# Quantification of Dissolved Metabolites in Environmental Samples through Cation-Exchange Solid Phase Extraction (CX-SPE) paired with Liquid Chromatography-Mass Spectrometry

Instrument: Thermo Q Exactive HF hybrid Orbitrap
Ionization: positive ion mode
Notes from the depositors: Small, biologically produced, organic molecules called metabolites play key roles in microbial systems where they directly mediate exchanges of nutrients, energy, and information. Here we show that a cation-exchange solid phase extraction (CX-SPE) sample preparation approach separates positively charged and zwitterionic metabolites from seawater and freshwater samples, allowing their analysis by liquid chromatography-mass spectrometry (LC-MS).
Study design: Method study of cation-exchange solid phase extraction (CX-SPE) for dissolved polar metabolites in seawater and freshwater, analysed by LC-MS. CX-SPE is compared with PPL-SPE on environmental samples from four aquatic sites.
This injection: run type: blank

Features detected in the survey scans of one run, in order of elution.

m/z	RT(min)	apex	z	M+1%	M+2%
214.061	2.26	4.4e4	-	-	-
167.082	2.26	4.3e4	-	-	-
179.082	2.26	4.2e4	-	-	-
149.071	2.26	4.1e4	-	-	-
225.123	2.26	4.0e4	-	-	-
102.067	2.26	3.8e4	-	-	-
224.092	2.26	3.8e4	-	-	-
265.061	2.26	3.7e4	-	-	-
167.118	2.26	3.7e4	-	-	-
217.155	2.26	3.4e4	-	-	-
217.061	2.26	3.3e4	-	-	-
380.174	2.28	1.3e5	-	-	-
164.034	2.28	9.9e4	-	-	-
192.096	2.28	9.7e4	-	-	-
82.066	2.28	9.0e4	-	-	-
315.191	2.28	8.4e4	-	-	-
142.097	2.28	8.0e4	-	-	-
175.050	2.28	6.5e4	-	-	-
372.238	2.28	5.3e4	-	-	-
247.166	2.28	4.5e4	-	-	-
227.139	2.28	4.2e4	-	-	-
722.509	2.28	3.8e4	-	-	-
359.243	2.29	6.3e4	-	-	-
394.189	2.29	6.2e4	-	-	-
233.186	2.29	5.9e4	-	-	-
578.274	2.29	5.8e4	-	-	-
371.092	2.29	3.5e4	-	-	-
155.081	2.29	3.3e4	-	-	-
410.183	2.29	3.3e4	-	-	-
150.055	2.31	1.2e5	-	-	-
422.184	2.31	1.0e5	-	-	-
246.181	2.31	9.0e4	-	-	-
506.206	2.31	5.0e4	-	-	-
96.058	2.31	2.6e4	-	-	-
336.147	2.32	8.6e4	-	-	-
505.221	2.32	6.4e4	-	-	-
229.118	2.32	5.5e4	-	-	-
214.126	2.34	5.6e4	-	-	-
438.179	2.34	5.0e4	-	-	-
251.054	2.34	3.5e4	-	-	-
135.102	2.34	2.6e4	-	-	-
339.621	2.36	1.1e5	-	-	-
193.095	2.36	6.4e4	-	-	-
615.262	2.36	6.1e4	-	-	-
461.139	2.36	5.3e4	-	-	-
315.301	2.36	4.2e4	-	-	-
550.709	2.36	4.0e4	-	-	-
445.666	2.36	3.6e4	-	-	-
252.048	2.36	3.4e4	-	-	-
299.160	2.36	3.0e4	-	-	-
524.216	2.36	2.9e4	-	-	-
385.197	2.36	2.6e4	-	-	-
61.061	2.36	2.1e4	-	-	-
126.075	2.36	2.1e4	-	-	-
212.033	2.37	1.3e5	-	-	-
656.253	2.37	1.1e5	1	30	-
272.144	2.37	7.1e4	-	-	-
503.124	2.37	6.9e4	-	-	-
251.223	2.37	2.4e4	-	-	-
238.144	2.37	2.3e4	-	-	-
100.087	2.37	2.1e4	-	-	-
82.053	2.37	2.0e4	-	-	-
382.201	2.39	3.0e4	-	-	-
144.927	2.39	2.7e4	-	-	-
166.975	2.40	6.5e4	-	-	-
140.118	2.40	3.1e4	-	-	-
252.137	2.40	3.0e4	-	-	-
139.098	2.40	2.1e4	-	-	-
102.055	2.40	2.0e4	-	-	-
230.248	2.42	6.2e4	-	-	-
198.124	2.42	6.0e4	-	-	-
126.077	2.42	3.8e4	-	-	-
120.066	2.42	2.8e4	-	-	-
141.113	2.42	2.6e4	-	-	-
422.202	2.42	2.4e4	-	-	-
226.053	2.42	2.1e4	-	-	-
243.134	2.42	2.0e4	-	-	-
105.045	2.43	1.2e5	-	-	-
163.039	2.43	4.2e4	-	-	-
150.091	2.43	2.5e4	-	-	-
136.971	2.43	2.3e4	-	-	-
225.123	2.43	1.9e4	-	-	-
399.347	2.43	1.7e4	-	-	-
420.121	2.45	1.2e5	-	-	-
179.064	2.45	2.5e4	-	-	-
286.118	2.45	2.4e4	-	-	-
136.039	2.45	2.0e4	-	-	-
104.107	2.45	2.0e4	-	-	-
89.080	2.45	1.9e4	-	-	-
484.057	2.45	1.9e4	-	-	-
313.143	2.45	1.6e4	-	-	-
227.331	2.46	2.4e4	-	-	-
121.076	2.46	2.1e4	-	-	-
616.264	2.46	1.9e4	-	-	-
224.092	2.46	1.8e4	-	-	-
112.061	2.48	4.0e4	-	-	-
106.065	2.48	3.0e4	-	-	-
88.022	2.48	1.9e4	-	-	-
156.044	2.50	2.3e4	-	-	-
657.255	2.51	3.0e4	-	-	-
144.081	2.51	2.6e4	-	-	-
110.080	2.51	2.5e4	-	-	-
475.143	2.51	2.2e4	-	-	-
371.229	2.51	1.7e4	-	-	-
173.079	2.53	1.0e5	-	-	-
164.034	2.53	1.6e4	-	-	-
158.096	2.55	2.9e4	-	-	-
134.118	2.55	1.8e4	-	-	-
194.129	2.55	1.7e4	-	-	-
277.155	2.55	1.6e4	-	-	-
256.059	2.56	5.3e4	-	-	-
474.144	2.56	3.6e4	-	-	-
467.147	2.56	3.6e4	-	-	-
161.096	2.56	2.4e4	-	-	-
504.124	2.56	2.2e4	-	-	-
358.162	2.56	2.2e4	-	-	-
292.036	2.58	8.8e4	-	-	-
340.123	2.58	3.2e4	-	-	-
319.055	2.58	2.2e4	-	-	-
91.042	2.59	2.3e4	-	-	-
61.061	2.59	2.3e4	-	-	-
209.128	2.59	2.1e4	-	-	-
61.068	2.59	1.9e4	-	-	-
158.081	2.61	3.7e4	-	-	-
203.139	2.61	1.8e4	-	-	-
179.126	2.62	2.1e4	-	-	-
67.030	2.62	1.7e4	-	-	-
139.075	2.64	1.9e4	-	-	-
85.040	2.64	1.7e4	-	-	-
151.032	2.65	2.0e4	-	-	-
86.097	2.65	1.9e4	-	-	-
105.045	2.67	1.1e5	-	-	-
148.112	2.67	2.2e4	-	-	-
167.082	2.67	2.2e4	-	-	-
416.021	2.67	1.9e4	-	-	-
78.956	2.69	2.1e4	-	-	-
202.180	2.70	9.7e4	-	-	-
294.032	2.70	3.4e4	-	-	-
150.091	2.70	2.1e4	-	-	-
345.181	2.72	2.7e4	-	-	-
505.120	2.72	2.5e4	-	-	-
141.139	2.72	2.1e4	-	-	-
405.199	2.73	7.7e4	-	-	-
282.030	2.73	7.1e4	-	-	-
84.045	2.73	2.7e4	-	-	-
198.185	2.73	2.6e4	-	-	-
198.149	2.73	2.3e4	-	-	-
138.969	2.73	2.2e4	-	-	-
227.326	2.73	2.0e4	-	-	-
82.053	2.73	2.0e4	-	-	-
94.053	2.73	1.7e4	-	-	-
180.113	2.73	1.7e4	-	-	-
324.077	2.75	4.6e4	-	-	-
216.095	2.75	2.7e4	-	-	-
178.986	2.75	2.5e4	-	-	-
131.082	2.75	2.3e4	-	-	-
135.055	2.75	2.2e4	-	-	-
126.086	2.75	2.1e4	-	-	-
318.300	2.75	2.0e4	-	-	-
217.107	2.75	1.9e4	-	-	-
175.050	2.76	3.7e4	-	-	-
383.134	2.76	2.0e4	-	-	-
163.087	2.76	1.9e4	-	-	-
149.060	2.76	1.9e4	-	-	-
227.183	2.76	1.6e4	-	-	-
208.170	2.78	2.5e4	-	-	-
175.108	2.78	2.1e4	-	-	-
281.150	2.78	2.1e4	-	-	-
146.071	2.79	9.7e4	-	-	-
131.163	2.79	2.7e4	-	-	-
484.058	2.79	2.5e4	-	-	-
406.056	2.79	2.0e4	-	-	-
139.098	2.79	2.0e4	-	-	-
116.107	2.81	8.6e4	-	-	-
397.398	2.81	2.4e4	-	-	-
246.134	2.81	1.9e4	-	-	-
608.120	2.83	5.6e4	-	-	-
105.045	2.84	1.2e5	-	-	-
115.123	2.84	3.2e4	-	-	-
105.074	2.84	1.9e4	-	-	-
127.087	2.86	1.2e5	-	-	-
355.934	2.86	1.1e5	-	-	-
235.913	2.86	9.0e4	-	-	-
678.997	2.86	7.1e4	-	-	-
149.014	2.86	5.8e4	-	-	-
372.961	2.86	5.4e4	-	-	-
297.049	2.86	5.3e4	-	-	-
416.021	2.86	5.1e4	-	-	-
179.035	2.86	5.0e4	-	-	-
398.994	2.86	4.5e4	-	-	-
464.993	2.86	4.1e4	-	-	-
189.019	2.86	3.7e4	-	-	-
502.920	2.86	3.2e4	-	-	-
357.967	2.86	3.0e4	-	-	-
237.911	2.86	2.9e4	-	-	-
466.990	2.86	2.7e4	-	-	-
103.956	2.86	2.6e4	-	-	-
399.347	2.86	2.6e4	-	-	-
181.033	2.86	2.5e4	-	-	-
591.403	2.86	2.4e4	-	-	-
